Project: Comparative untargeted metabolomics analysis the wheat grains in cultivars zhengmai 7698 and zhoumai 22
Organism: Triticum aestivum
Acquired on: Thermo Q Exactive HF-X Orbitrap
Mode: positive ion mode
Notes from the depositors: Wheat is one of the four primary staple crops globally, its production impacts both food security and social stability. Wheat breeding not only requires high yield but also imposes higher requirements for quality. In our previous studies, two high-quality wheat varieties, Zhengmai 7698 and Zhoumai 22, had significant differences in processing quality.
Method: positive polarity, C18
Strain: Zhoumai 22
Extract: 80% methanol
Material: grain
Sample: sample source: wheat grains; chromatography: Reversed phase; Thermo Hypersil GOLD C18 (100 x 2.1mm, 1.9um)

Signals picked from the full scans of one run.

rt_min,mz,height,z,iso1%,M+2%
5.17,541.1529,1.1e7,1,23,-
5.17,116.0709,5.2e6,-,-,-
5.17,638.7742,5.2e6,2,57,-
5.17,233.1498,4.8e6,-,-,-
5.17,203.1392,4.8e6,-,-,-
5.17,261.1443,4.2e6,-,-,-
5.17,379.1007,3.9e6,-,-,-
5.17,367.1500,3.8e6,-,-,-
5.18,189.1233,7.3e6,-,-,-
5.18,481.2522,7.3e6,1,30,-
5.18,324.1054,6.4e6,-,-,-
5.18,545.2604,6.2e6,1,31,-
5.18,137.0597,4.8e6,-,-,-
5.18,121.0286,4.6e6,-,-,-
5.18,425.1054,4.6e6,-,-,-
5.18,243.1341,4.0e6,-,-,-
5.18,452.2239,4.0e6,-,-,-
5.18,384.0891,3.8e6,-,-,-
5.19,158.0965,1.8e7,1,14,-
5.19,474.1178,1.2e7,-,-,-
5.19,157.0835,1.0e7,-,-,-
5.19,503.2500,9.1e6,1,28,-
5.19,465.2573,8.3e6,1,28,-
5.19,411.0898,6.3e6,-,-,-
5.19,220.0584,3.9e6,-,-,-
5.19,113.0600,3.8e6,-,-,-
5.20,277.1660,9.9e6,-,-,-
5.20,257.0897,7.8e6,-,-,-
5.20,394.1644,5.6e6,-,-,-
5.20,279.1704,5.6e6,-,-,-
5.21,441.1002,2.9e7,1,18,-
5.21,151.0390,2.2e7,-,-,-
5.21,710.2404,2.0e7,1,38,-
5.21,337.0892,1.3e7,1,19,-
5.21,459.2702,1.1e7,-,-,-
5.21,475.1203,7.3e6,-,-,-
5.21,713.2765,6.9e6,1,36,-
5.21,573.2529,4.9e6,-,-,-
5.21,727.2083,4.1e6,-,-,-
5.22,381.1155,1.6e7,1,16,-
5.22,411.1261,1.4e7,1,17,-
5.22,189.0664,8.0e6,-,-,-
5.22,221.5324,6.4e6,-,-,-
5.22,336.1075,5.8e6,-,-,-
5.22,519.1978,5.4e6,1,48,-
5.22,249.0611,4.9e6,-,-,-
5.22,589.1891,4.3e6,-,-,-
5.22,557.2242,4.2e6,-,-,-
5.22,771.2962,3.8e6,-,-,-
5.23,189.0684,2.4e7,-,-,-
5.23,623.2078,2.3e7,1,27,-
5.23,206.0946,2.2e7,-,-,-
5.23,443.2752,2.0e7,1,23,-
5.23,117.0701,1.6e7,-,-,-
5.23,213.1709,1.3e7,-,-,-
5.23,221.0925,7.5e6,-,-,-
5.23,218.0812,7.3e6,-,-,-
5.23,309.1421,7.3e6,-,-,-
5.23,740.2507,7.0e6,-,-,-
5.23,289.0495,6.7e6,-,-,-
5.23,116.0497,6.7e6,-,-,-
5.23,628.1864,6.6e6,-,-,-
5.23,561.1941,5.8e6,1,32,-
5.23,203.0817,5.7e6,-,-,-
5.23,141.0566,4.9e6,-,-,-
5.23,457.2544,4.7e6,-,-,-
5.23,447.1336,4.6e6,-,-,-
5.23,710.0610,4.5e6,-,-,-
5.23,158.0602,4.0e6,-,-,-
5.24,174.0915,3.0e7,1,12,-
5.24,581.1500,2.6e7,1,37,29
5.24,351.2025,2.1e7,1,19,-
5.24,221.1286,1.1e7,-,-,-
5.24,235.1080,9.2e6,-,-,-
5.24,157.0762,8.6e6,-,-,-
5.24,467.1887,7.2e6,-,-,-
5.24,653.2189,5.2e6,-,-,-
5.24,1395.4412,5.0e6,-,-,-
5.24,256.1908,4.9e6,-,-,-
5.24,509.1844,4.7e6,-,-,-
5.24,140.0494,4.5e6,-,-,-
5.24,287.1600,4.3e6,-,-,-
5.24,691.2918,4.3e6,-,-,-
5.24,945.7454,4.1e6,3,131,-
5.24,131.0730,4.0e6,-,-,-
5.24,558.1430,3.9e6,-,-,-
5.24,116.0622,3.8e6,-,-,-
5.25,441.2596,1.1e7,1,30,-
5.25,551.2237,9.7e6,-,-,-
5.25,802.3278,9.7e6,1,58,30
5.25,321.1923,8.6e6,-,-,-
5.25,753.2712,7.6e6,1,40,-
5.25,725.2765,6.3e6,-,-,-
5.25,603.1324,6.2e6,1,28,-
5.25,538.1922,5.5e6,-,-,-
5.25,471.1106,4.5e6,-,-,-
5.25,601.2604,4.5e6,-,-,-
5.25,1394.6403,4.3e6,1,136,-
5.25,709.8110,3.8e6,-,-,-
5.26,419.1524,1.6e7,1,20,-
